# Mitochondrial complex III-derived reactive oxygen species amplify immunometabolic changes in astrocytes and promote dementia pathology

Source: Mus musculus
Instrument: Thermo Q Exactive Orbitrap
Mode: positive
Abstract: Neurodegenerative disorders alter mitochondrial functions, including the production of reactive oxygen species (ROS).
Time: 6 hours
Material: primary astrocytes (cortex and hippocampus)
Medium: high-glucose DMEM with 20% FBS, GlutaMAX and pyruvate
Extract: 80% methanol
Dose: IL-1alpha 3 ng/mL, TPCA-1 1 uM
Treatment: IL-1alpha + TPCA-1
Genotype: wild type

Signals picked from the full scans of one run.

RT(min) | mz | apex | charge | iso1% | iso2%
16.71 | 285.009 | 3.5e4 | - | - | -
16.77 | 204.044 | 6.6e4 | - | - | -
16.84 | 464.017 | 7.4e4 | - | - | -
16.86 | 304.066 | 1.2e5 | - | - | -
16.86 | 360.032 | 1.1e5 | - | - | -
16.86 | 366.040 | 1.1e5 | - | - | -
16.86 | 385.072 | 5.0e4 | - | - | -
16.86 | 442.022 | 4.2e4 | - | - | -
16.86 | 464.003 | 3.7e4 | - | - | -
16.86 | 286.055 | 3.6e4 | - | - | -
16.86 | 276.071 | 3.4e4 | - | - | -
16.86 | 561.981 | 3.1e4 | - | - | -
16.88 | 118.083 | 4.8e4 | - | - | -
16.88 | 309.094 | 4.8e4 | - | - | -
16.88 | 539.999 | 3.1e4 | - | - | -
16.92 | 88.112 | 2.0e5 | - | - | -
16.92 | 202.056 | 4.2e4 | - | - | -
16.97 | 79.021 | 3.3e5 | - | - | -
17.01 | 104.107 | 1.5e5 | - | - | -
17.01 | 300.983 | 1.4e5 | - | - | -
17.01 | 258.109 | 8.7e4 | - | - | -
17.01 | 132.077 | 7.7e4 | - | - | -
17.01 | 195.036 | 4.9e4 | - | - | -
17.01 | 200.996 | 4.2e4 | - | - | -
17.03 | 199.001 | 1.2e5 | - | - | -
17.03 | 196.004 | 8.3e4 | - | - | -
17.03 | 322.965 | 6.5e4 | - | - | -
17.03 | 394.883 | 3.5e4 | - | - | -
17.06 | 460.836 | 3.5e4 | - | - | -
17.06 | 401.897 | 3.1e4 | - | - | -
17.08 | 227.060 | 3.5e5 | - | - | -
17.14 | 88.076 | 8.0e4 | - | - | -
17.19 | 240.011 | 8.3e4 | - | - | -
17.21 | 103.086 | 2.9e5 | - | - | -
17.23 | 412.894 | 5.9e4 | - | - | -
17.25 | 300.891 | 7.8e4 | - | - | -
17.28 | 222.001 | 1.0e5 | - | - | -
17.28 | 379.915 | 7.7e4 | - | - | -
17.28 | 298.944 | 7.2e4 | - | - | -
17.30 | 263.027 | 2.0e5 | - | - | -
17.30 | 220.925 | 9.3e4 | - | - | -
17.30 | 284.959 | 8.5e4 | - | - | -
17.30 | 158.922 | 5.7e4 | - | - | -
17.30 | 322.915 | 4.5e4 | - | - | -
17.30 | 207.081 | 4.1e4 | - | - | -
17.30 | 228.064 | 3.5e4 | - | - | -
17.32 | 102.128 | 1.6e5 | - | - | -
17.32 | 281.938 | 4.0e4 | - | - | -
17.32 | 299.978 | 3.2e4 | - | - | -
17.34 | 203.060 | 1.2e5 | - | - | -
17.34 | 293.988 | 5.4e4 | - | - | -
17.34 | 104.992 | 4.5e4 | - | - | -
17.36 | 198.000 | 5.2e4 | - | - | -
17.36 | 339.970 | 3.3e4 | - | - | -
17.36 | 359.915 | 3.3e4 | - | - | -
17.39 | 261.120 | 4.7e4 | - | - | -
17.41 | 340.883 | 3.1e4 | - | - | -
17.43 | 132.077 | 6.6e4 | - | - | -
17.43 | 187.037 | 4.2e4 | - | - | -
17.45 | 344.897 | 3.3e4 | - | - | -
17.45 | 341.959 | 3.2e4 | - | - | -
17.48 | 180.904 | 3.1e4 | - | - | -
17.50 | 164.930 | 1.9e5 | - | - | -
17.50 | 128.953 | 1.2e5 | - | - | -
17.50 | 377.925 | 4.6e4 | - | - | -
17.50 | 351.937 | 4.6e4 | - | - | -
17.52 | 206.027 | 1.4e5 | - | - | -
17.52 | 331.944 | 6.4e4 | - | - | -
17.52 | 454.869 | 5.9e4 | - | - | -
17.52 | 456.857 | 5.5e4 | - | - | -
